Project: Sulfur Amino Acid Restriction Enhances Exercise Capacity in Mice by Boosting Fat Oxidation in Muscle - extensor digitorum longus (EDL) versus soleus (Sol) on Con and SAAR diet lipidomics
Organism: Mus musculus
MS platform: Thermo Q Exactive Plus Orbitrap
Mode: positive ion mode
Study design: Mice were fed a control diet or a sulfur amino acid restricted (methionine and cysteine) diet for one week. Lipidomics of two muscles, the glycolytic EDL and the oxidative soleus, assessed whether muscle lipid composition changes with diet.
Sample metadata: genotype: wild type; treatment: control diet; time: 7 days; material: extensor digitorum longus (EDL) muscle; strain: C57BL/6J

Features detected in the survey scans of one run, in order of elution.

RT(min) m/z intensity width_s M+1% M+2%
19.28 865.665 4.6e5 7 - -
19.28 767.675 2.5e5 22 - -
19.28 790.836 2.4e5 35 - -
19.30 950.794 2.1e6 8 54 -
19.30 909.764 1.7e6 11 49 -
19.30 827.710 1.1e6 11 64 -
19.30 863.691 1.0e6 8 69 32
19.30 843.962 9.5e5 7 59 -
19.30 972.823 6.6e5 14 54 -
19.30 958.803 5.6e5 8 49 -
19.30 988.834 4.8e5 8 76 -
19.30 805.748 3.2e5 60 - -
19.33 824.769 9.0e5 7 53 -
19.33 604.497 5.0e5 168 - -
19.33 964.810 4.3e5 7 - -
19.33 493.407 3.0e5 26 - -
19.35 912.802 1.6e6 10 68 -
19.35 942.811 1.3e6 11 76 -
19.35 932.771 6.4e5 13 - -
19.35 968.825 5.7e5 21 68 -
19.35 637.624 4.1e5 128 - -
19.35 691.014 3.8e5 13 - -
19.35 571.471 3.7e5 10 25 -
19.35 575.493 3.4e5 13 - -
19.35 817.758 3.2e5 15 - -
19.35 612.592 2.8e5 6 - -
19.37 935.779 1.5e6 11 84 -
19.37 760.583 9.7e5 7 - -
19.37 906.752 9.3e5 15 72 29
19.37 758.567 8.5e5 6 - -
19.37 782.572 7.8e5 6 62 -
19.37 776.822 3.7e5 31 - -
19.37 495.440 3.3e5 10 - -
19.37 482.404 3.0e5 25 - -
19.37 793.557 2.2e5 11 - -
19.37 830.775 2.2e5 10 - -
19.40 875.708 2.1e6 10 80 -
19.40 871.578 1.2e6 10 59 -
19.40 523.472 1.1e6 14 42 -
19.40 869.936 8.7e5 13 - -
19.40 963.905 5.3e5 243 - -
19.40 837.771 4.2e5 7 - -
19.40 971.845 4.0e5 8 - -
19.40 799.677 3.7e5 8 - -
19.40 984.820 3.7e5 7 - -
19.40 624.640 3.4e5 180 - -
19.42 521.456 1.6e6 10 38 -
19.42 853.727 1.1e6 10 63 -
19.42 760.719 4.9e5 191 - -
19.42 866.783 4.5e5 7 65 -
19.42 476.321 2.8e5 24 - -
19.42 994.844 2.5e5 8 - -
19.42 506.332 2.3e5 45 - -
19.44 863.790 1.3e6 8 - -
19.44 821.496 8.8e5 10 - -
19.44 886.767 6.4e5 7 - -
19.44 619.515 6.0e5 59 - -
19.44 933.772 5.3e5 15 - -
19.44 803.712 4.7e5 10 - -
19.44 633.531 4.0e5 53 - -
19.44 804.716 3.9e5 13 - -
19.44 597.487 3.8e5 13 - -
19.44 816.757 3.7e5 28 - -
19.44 690.979 3.3e5 7 - -
19.44 526.431 2.8e5 15 - -
19.44 577.519 2.4e5 11 - -
19.47 599.503 2.1e6 15 38 -
19.47 892.797 1.7e6 10 48 -
19.47 825.691 1.1e6 8 39 18
19.47 948.822 4.2e5 11 - -
19.47 598.491 3.4e5 6 - -
19.47 688.633 3.0e5 21 - -
19.47 650.004 2.4e5 34 - -
19.47 724.730 2.3e5 27 - -
19.49 862.785 1.4e6 11 - -
19.49 901.723 1.3e6 8 - -
19.49 819.986 1.0e6 8 59 -
19.49 821.482 7.4e5 7 74 -
19.49 961.794 6.7e5 10 68 -
19.49 934.804 5.2e5 8 79 -
19.51 879.744 7.2e5 10 54 -
19.54 908.770 1.2e6 15 - -
19.54 847.534 1.0e6 13 - -
19.54 782.722 8.4e5 14 57 -
19.54 994.785 4.2e5 10 - -
19.54 782.575 2.5e5 8 - -
19.54 790.835 2.4e5 6 - -
19.56 918.811 1.7e6 11 67 -
19.56 851.708 1.5e6 11 60 9
19.56 956.826 6.5e5 6 - -
19.56 974.837 5.1e5 8 - -
19.56 669.629 2.3e5 21 - -
19.56 732.661 2.3e5 20 - -
19.58 576.506 2.0e6 18 22 -
19.58 847.547 1.7e6 7 35 -
19.58 829.729 1.2e6 8 57 32
19.58 848.541 1.0e6 11 - -
19.58 960.820 9.4e5 7 51 -
19.58 990.846 5.1e5 15 97 -
19.58 748.683 4.3e5 107 - -
19.58 521.565 3.4e5 8 - -
19.58 638.627 2.5e5 11 - -
19.61 845.967 1.4e6 10 63 22
19.61 778.589 1.1e6 53 - -
19.61 263.236 3.5e5 20 - -
19.61 538.592 3.2e5 13 - -
19.61 811.709 3.1e5 7 - -
19.61 502.373 2.5e5 10 - -
19.61 343.295 2.3e5 21 - -
19.63 970.783 1.8e6 10 75 -
19.63 934.786 8.0e5 17 - -
19.63 735.641 3.6e5 7 - -
19.65 949.794 1.0e6 7 - -
19.65 686.655 3.0e5 20 - -
19.68 937.795 2.0e6 10 66 -
19.68 871.948 1.7e6 11 - -
19.68 944.827 1.5e6 14 77 -
19.68 877.722 1.5e6 11 72 23
19.68 873.581 8.5e5 15 - -
19.68 986.838 5.8e5 8 76 -
19.68 982.843 5.6e5 6 - -
19.68 893.582 5.4e5 11 - -
19.68 915.804 2.5e5 6 - -
19.70 873.593 1.5e6 14 - -
19.70 855.742 1.5e6 11 53 17
19.70 915.819 1.4e6 11 - -
19.70 672.592 4.1e5 8 34 -
19.70 761.695 3.6e5 25 - -
19.75 852.802 1.3e6 7 58 -
19.75 641.303 3.0e5 10 - -
19.77 903.739 1.3e6 8 60 -
19.77 963.812 1.3e6 8 60 27
19.77 970.841 9.9e5 18 77 -
19.77 666.598 3.9e5 21 - -
19.77 996.858 3.7e5 11 - -
19.77 790.836 2.7e5 28 - -
19.77 520.347 2.2e5 15 - -
19.79 910.784 1.4e6 17 - -
19.79 523.472 1.3e6 11 30 -
19.79 881.758 1.2e6 10 68 -
19.79 897.928 1.2e6 10 - -
19.79 894.813 8.8e5 7 - -
19.79 895.816 8.6e5 7 - -
19.79 779.593 6.4e5 35 - -
19.79 667.612 6.4e5 36 - -
19.79 936.822 4.6e5 6 - -
19.79 805.726 4.0e5 11 - -
19.79 864.782 3.9e5 7 - -
19.79 279.158 3.5e5 6 - -
19.79 625.587 2.8e5 14 - -
19.82 864.802 1.2e6 8 74 -
19.82 977.827 3.2e5 8 - -
19.82 700.606 2.6e5 27 - -
19.84 972.800 1.3e6 13 51 -
19.84 823.510 6.8e5 10 - -
19.84 827.708 5.2e5 8 68 -
19.84 804.853 3.5e5 14 - -
19.84 823.010 2.8e5 8 - -
19.86 578.522 1.6e6 17 - -
19.86 976.853 4.7e5 7 45 -
19.89 890.817 2.2e6 8 - -
19.89 920.827 2.1e6 10 57 -
19.89 849.560 1.3e6 11 53 -
19.89 847.974 1.1e6 11 62 -
19.89 914.799 9.8e5 13 - -
19.89 948.852 8.7e5 10 68 -
19.89 831.745 7.2e5 10 72 56
19.89 962.837 7.2e5 11 77 -
19.89 959.846 4.2e5 6 - -
19.89 805.748 2.8e5 10 - -
19.89 476.321 2.4e5 8 - -
19.91 551.503 2.1e6 15 41 -
19.91 853.723 1.4e6 10 51 -
19.91 847.986 1.3e6 8 53 -
19.91 936.800 6.2e5 11 - -
19.91 686.655 3.8e5 11 - -
19.91 849.052 2.8e5 8 - -
19.91 327.077 2.6e5 13 - -
19.93 810.754 1.9e6 11 54 23
19.93 974.816 1.0e6 22 56 -
19.93 850.557 7.4e5 8 - -
19.93 992.862 7.2e5 10 81 -
19.93 482.405 2.3e5 18 - -
19.96 313.273 3.6e5 13 - -
19.96 579.525 3.3e5 20 - -
19.98 946.842 2.0e6 13 71 -
19.98 879.738 1.5e6 14 56 25
19.98 873.969 1.5e6 11 - -
19.98 858.761 8.6e5 15 46 -
19.98 974.872 7.9e5 13 - -
19.98 665.597 6.3e5 35 - -
19.98 994.879 4.5e5 25 - -
19.98 964.907 3.6e5 8 - -
19.98 839.740 2.3e5 10 - -
19.98 577.469 2.2e5 13 - -
20.00 939.812 1.9e6 13 88 -
20.00 875.616 1.7e6 11 59 -
20.00 873.956 1.3e6 13 - -
20.00 916.813 6.1e5 11 - -
20.00 948.874 5.5e5 8 - -
